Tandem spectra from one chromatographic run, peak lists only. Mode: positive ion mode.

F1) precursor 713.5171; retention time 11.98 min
713.5142 100

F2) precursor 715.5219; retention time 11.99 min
715.5196 100
713.5127 28

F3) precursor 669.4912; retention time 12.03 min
669.4884 100

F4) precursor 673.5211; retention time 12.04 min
673.5190 100
672.4976 14

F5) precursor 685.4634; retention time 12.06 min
685.4551 100
669.4709 15
617.6515 4
523.9227 4
436.3083 4
403.9394 3
339.2937 3
326.7462 4
310.2907 4
264.0158 5
260.9959 3
258.1179 4
227.1998 35
226.8774 4
214.9861 4
212.7757 3
125.0842 4
60.9454 4
55.9709 3
54.0116 3
51.8949 3

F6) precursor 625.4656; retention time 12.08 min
625.4628 100

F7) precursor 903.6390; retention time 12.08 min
903.6322 100
749.9401 2
682.0551 1
669.4527 3
647.2354 1
628.8837 2
504.9874 1
421.6913 2
376.0416 1
342.3991 1
337.9621 2
322.9960 2
281.0736 2
274.8062 2
235.1757 2
229.8898 1
178.0496 2
120.0706 1
92.0683 1
83.9244 1
80.9424 1
72.0346 2

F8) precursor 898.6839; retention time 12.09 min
802.6125 3
741.9724 3
571.6483 3
562.2513 3
555.0273 3
437.2396 4
331.7430 3
311.2940 6
294.9071 2
283.2642 5
271.7753 3
242.0880 3
241.2153 54
227.1996 100
222.7942 3
112.9878 3
101.0941 2
64.9485 2
55.9015 3

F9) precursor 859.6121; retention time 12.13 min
859.6063 100
659.4197 2
567.9973 1
493.9012 1

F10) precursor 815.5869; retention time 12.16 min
815.5813 100
710.5770 1
615.3929 2
608.7302 1
576.6223 1
571.4219 1
462.1507 1
450.4483 1
440.8143 1
397.3427 1
390.2846 1
242.8493 1
224.7612 1
126.1137 1
54.0798 1

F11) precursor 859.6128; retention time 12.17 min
859.6067 100
747.2054 1
728.2375 1
724.6680 1
722.8236 1
695.4673 1
684.8841 1
659.4137 2
631.3917 1
559.0065 1
531.1047 1
425.9521 1
394.8678 1
338.3650 1
298.0598 1
287.8565 1
255.7848 1
241.8956 1
177.2277 1
102.1085 1
57.0485 1

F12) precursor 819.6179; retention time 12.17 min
819.6129 100
817.5723 1
335.2013 1
227.2009 1

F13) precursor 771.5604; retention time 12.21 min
771.5557 100
669.4660 1
571.3784 2
179.0959 1
155.1417 1

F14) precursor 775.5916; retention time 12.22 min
775.5867 100
773.5625 16

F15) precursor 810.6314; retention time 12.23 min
791.9530 3
582.2358 18
581.2299 7
571.8704 3
556.2207 31
555.2158 23
335.1074 3
329.0276 3
311.2944 7
287.1173 3
283.2621 59
275.1210 3
273.1812 3
270.9859 9
255.2312 7
255.0602 3
241.2153 25
228.2021 5
227.1995 100
185.1527 51
133.0848 3
68.0711 3

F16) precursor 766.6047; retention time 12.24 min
411.2124 2
335.8512 2
300.3609 2
263.8959 2
252.0964 2
241.2148 82
241.1943 3
227.1993 100
199.0571 2
103.8470 2
83.0219 2
55.0356 2

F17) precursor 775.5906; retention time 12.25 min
775.5868 100
773.6819 1
773.5624 20

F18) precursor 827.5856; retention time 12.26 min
827.5822 100
768.8871 1
625.4451 1
577.1308 1
430.3272 1
366.9744 1
364.0389 1
292.1252 1
213.7952 1
146.9707 1
121.0921 1
112.0718 1
102.9852 1
100.0457 1
59.9357 1
51.9157 1

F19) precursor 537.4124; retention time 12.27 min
537.4102 100

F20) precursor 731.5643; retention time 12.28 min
731.7219 3
731.5608 100

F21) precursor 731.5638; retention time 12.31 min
731.5611 100

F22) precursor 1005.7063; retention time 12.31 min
1005.6995 100
1001.7499 2
640.6270 2
569.4912 2
487.0757 2
348.1920 2
311.9859 2
301.1009 2
243.9348 2
162.1547 2
58.0718 2

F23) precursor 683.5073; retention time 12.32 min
683.5043 100
484.3310 1
483.3272 3

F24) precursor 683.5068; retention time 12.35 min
683.5034 100
483.3271 1

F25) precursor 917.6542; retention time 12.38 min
917.6489 100
557.4332 1
478.7016 1
424.7421 1
374.1598 1
339.2775 1
307.1176 1
304.8261 1
277.0407 1
210.8297 1
207.1187 1
205.2318 1
183.9346 1
164.2087 1
129.8658 1
122.8614 1
120.9267 1
88.9970 1
62.9712 1
61.9659 1

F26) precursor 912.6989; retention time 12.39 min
255.2308 100
227.1996 95

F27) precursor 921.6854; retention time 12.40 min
921.6807 100
919.8124 2
919.6572 54
864.4090 1
227.2011 3

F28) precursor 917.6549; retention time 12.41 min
917.6485 100
844.8272 1
647.0494 1
599.0066 1
544.4839 1
460.7072 1
402.9010 1
335.9265 1
326.8568 1
307.3448 1
246.8734 1
236.7998 1
119.0755 1
114.9217 1
78.0101 1
70.9050 1
67.0469 1

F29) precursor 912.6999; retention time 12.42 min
283.2623 6
255.2309 98
241.2151 4
227.1996 100
199.1684 5

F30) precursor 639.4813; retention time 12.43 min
639.4781 100
439.3030 1

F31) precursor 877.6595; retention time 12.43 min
877.6540 100
793.9776 2
757.4538 2
592.1752 3
532.8467 2
523.3134 2
383.9697 2
269.8662 2
176.9854 2
176.1778 2
120.1225 2
108.0168 2
54.0302 2

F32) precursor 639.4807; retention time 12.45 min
639.4777 100
439.3017 1

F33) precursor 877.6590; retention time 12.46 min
877.6548 100
875.6304 19
860.0495 1
230.2627 1
227.2003 1
170.9578 1
164.1214 1

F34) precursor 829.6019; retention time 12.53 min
772.9830 73
615.6657 90
542.9553 80
518.3538 100
498.2119 73
450.5461 81
432.5164 73
367.9860 78
346.2198 78
249.1916 71
230.1738 80
199.0688 77
182.1296 82
161.9664 65
124.9563 67
119.0245 68
118.8746 67
95.1284 81
57.0588 61
53.0657 61

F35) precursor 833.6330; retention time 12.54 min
833.6284 100
831.7993 1
831.7392 1
831.6044 29

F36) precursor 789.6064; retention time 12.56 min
789.6025 100
787.5869 30
712.6376 2
364.7460 2
343.1005 2
286.1796 3
283.9153 2
193.0611 2
89.9280 2
72.9908 2
70.9652 2

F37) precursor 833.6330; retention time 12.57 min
833.6293 100
831.5944 7
792.1363 4
718.2217 4
714.6222 3
497.7169 3
418.1866 4
372.8277 4
279.1771 3
267.0471 4
215.0910 3
187.8915 4
158.0846 4
124.1214 4
119.9822 4
103.1018 4
100.9902 3
96.0720 4
87.0267 3
78.9794 6
59.9348 3

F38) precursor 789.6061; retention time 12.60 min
789.6036 100

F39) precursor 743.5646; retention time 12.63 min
743.5607 100
741.5455 4
227.2004 1
104.1065 1

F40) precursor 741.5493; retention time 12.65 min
741.5443 100
740.5326 12

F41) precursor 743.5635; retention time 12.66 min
743.5536 100
741.5449 19
542.3735 1

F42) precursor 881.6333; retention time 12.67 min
881.6273 100
828.1739 2
723.6532 2
654.6360 2
535.7007 2
332.9908 2
328.3271 1
290.7882 1
223.1534 2
209.0039 2
202.9605 2
189.0511 2
183.9743 2
176.0588 2
165.8494 1
152.8026 2
136.9114 2
109.9729 2
65.9612 2
56.9235 2
50.9324 1

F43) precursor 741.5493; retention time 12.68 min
741.5460 100
541.3681 1

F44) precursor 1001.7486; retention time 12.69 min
1001.7410 100
882.8632 2
759.3636 3
701.4764 20
612.5885 2
550.1601 2
463.1869 2
408.8600 2
307.8477 2
280.7711 2
220.8103 2
151.9680 2
89.9984 2
86.9264 2
77.9571 2
77.9077 2
71.9691 2
63.9015 2

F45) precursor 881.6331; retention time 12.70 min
881.6276 100
667.3673 1
528.6729 1
505.3229 1
500.2344 1
471.8543 1
405.3102 1
380.2790 1
321.3978 1
306.7271 1
270.0837 1
250.9156 1
242.0843 1
155.8752 1
142.8262 1
105.9449 1
93.9635 1
85.8701 1
70.0734 1
68.9498 1
61.9396 1

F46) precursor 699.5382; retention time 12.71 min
699.5345 100

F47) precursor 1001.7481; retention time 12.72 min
1001.7385 100
702.4728 6
701.4752 19
640.7394 1
570.4498 2
436.9824 1
427.9313 1
329.2753 2
273.8527 2
263.9713 1
252.2299 1
251.2095 1
238.8929 2
199.8854 2
192.1254 2
52.9822 1
52.8935 1

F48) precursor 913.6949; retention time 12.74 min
824.8719 12
815.6990 13
653.7013 12
642.3913 13
613.4240 100
545.7191 13
485.0865 13
412.9677 12
350.3240 15
282.6921 21
247.0177 13
152.0289 13
85.8966 11
66.0060 12
60.9929 11
55.0326 12

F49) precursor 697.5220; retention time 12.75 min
697.5193 100
497.3426 1

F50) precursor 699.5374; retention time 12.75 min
699.6782 2
699.6312 2
699.5276 75
698.6719 3
698.6266 3
698.5220 100

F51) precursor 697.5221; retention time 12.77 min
697.5191 100
497.3422 1

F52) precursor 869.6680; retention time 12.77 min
713.3775 3
620.4159 3
570.3986 9
569.3992 100
478.5762 3
442.3816 3
438.2809 3
395.6670 3
328.1234 3
302.7130 3
197.2276 3
174.8527 3
120.0644 3
85.9660 3

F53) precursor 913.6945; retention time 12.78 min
808.2820 6
614.4297 45
613.4244 100
468.5033 7
402.1917 8
363.9873 7
328.7986 7
314.2157 7
275.3314 7
250.7532 7
209.1110 6
208.9715 6
201.1752 8
185.0318 8
152.0282 7
147.8670 7
127.1240 7
107.1029 7
93.0145 7

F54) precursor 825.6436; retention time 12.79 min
809.3065 26
802.6263 28
795.5928 38
761.0731 27
525.3800 100
366.0072 25
315.2404 25
215.1689 24
115.9848 29
104.0363 27
103.1264 28
76.0515 26
56.9415 25

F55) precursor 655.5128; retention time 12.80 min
655.5098 100

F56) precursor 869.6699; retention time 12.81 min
667.4541 16
570.4037 100
569.3986 81
544.5946 17
543.4844 17
506.2388 15
377.3486 18
367.1964 15
329.6924 18
187.0513 16
115.9655 16
82.0642 16
69.0195 14
56.9360 15

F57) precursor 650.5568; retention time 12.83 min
638.9625 5
485.3426 6
429.9794 5
324.2586 11
323.2547 9
239.0447 5
227.1994 100
211.9584 5
186.0390 5
171.1649 4
160.9934 4
140.0086 4
115.9259 4
98.0177 4
62.0250 5

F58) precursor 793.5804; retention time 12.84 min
793.5757 100
792.0052 2
735.4651 1
727.5311 1
637.3475 1
566.7579 1
513.3408 1
506.5930 1
238.7868 1
198.7881 1
178.7856 1
171.1634 1
115.0730 1
96.8573 1
90.1036 1
83.0295 1
76.0702 1
59.0874 1

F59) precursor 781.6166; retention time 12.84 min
781.6129 64
485.3063 3
482.3509 30
481.3476 100

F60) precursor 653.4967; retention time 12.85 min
653.4938 100

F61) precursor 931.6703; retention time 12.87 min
931.6636 100
778.0479 2
469.3115 2
464.0036 2
444.3626 2
307.1501 2
301.9558 2
293.8935 2
241.7992 2
213.7756 2
203.2093 2
193.0479 2
125.8678 2
113.1493 2
108.0865 2
84.0693 2
78.0242 2
69.0750 2
58.0084 2
55.0673 2

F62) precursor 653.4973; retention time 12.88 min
653.4942 100
453.3172 1

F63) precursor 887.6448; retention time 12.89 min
887.6384 100
630.5727 1
542.8701 1
520.8493 1
507.2795 1
459.5292 1
341.1095 1
224.0919 1
191.0427 1
185.2258 1
59.9959 1
58.0732 1

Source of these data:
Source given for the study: environmental samples
Mass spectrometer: LTQ Orbitrap Elite
This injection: site: Imperial Beach; extract: PPL solid-phase extraction; setting: pier ocean water; latitude and longitude as deposited: 32.58 N, 117.14 W; material: seawater or river water; method: LC-MS/MS positive mode, LTQ Orbitrap Elite
Project: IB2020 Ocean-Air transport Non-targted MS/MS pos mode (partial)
